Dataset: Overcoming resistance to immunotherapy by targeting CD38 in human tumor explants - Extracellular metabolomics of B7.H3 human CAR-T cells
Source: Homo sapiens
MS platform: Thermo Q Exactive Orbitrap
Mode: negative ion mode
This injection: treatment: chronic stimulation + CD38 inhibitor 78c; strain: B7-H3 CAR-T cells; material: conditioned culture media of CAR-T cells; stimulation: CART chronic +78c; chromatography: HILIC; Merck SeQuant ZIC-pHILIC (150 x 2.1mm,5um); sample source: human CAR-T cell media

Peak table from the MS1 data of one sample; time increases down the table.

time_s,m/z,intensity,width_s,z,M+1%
1103,94.993,6.9e5,15,-,-
1113,156.908,4.5e5,45,-,-
1115,538.779,2.6e5,19,-,-
1126,334.896,1.1e6,25,-,-
1126,416.842,8.8e5,24,1,6
1126,268.924,8.4e5,43,-,-
1126,400.868,8.1e5,5,-,-
1126,294.903,5.8e5,43,-,-
1126,456.834,3.9e5,19,-,-
1126,440.860,3.4e5,5,-,-
1126,408.855,2.7e5,5,-,-
1146,94.993,1.0e6,20,-,-
1151,683.271,1.4e6,32,-,-
1154,130.087,6.6e5,11,-,-
1156,684.274,4.3e5,33,1,27
1163,94.993,1.0e6,18,-,-
1168,113.024,4.2e5,24,-,-
1177,94.993,1.1e6,8,-,-
1181,94.993,1.1e6,4,-,-
1187,130.087,7.3e5,36,-,-
1188,83.025,1.1e6,6,-,-
1188,100.004,5.8e5,5,-,-
1188,111.020,5.3e5,5,-,-
1188,96.009,5.2e5,5,-,-
1188,113.035,5.0e5,5,-,-
1188,86.025,5.0e5,5,-,-
1188,109.040,5.0e5,5,-,-
1188,99.020,4.7e5,5,-,-
1188,114.019,4.7e5,5,-,-
1188,125.035,3.9e5,5,-,-
1188,95.025,3.1e5,5,-,-
1188,74.994,2.6e5,8,-,-
1197,95.980,1.0e6,10,-,-
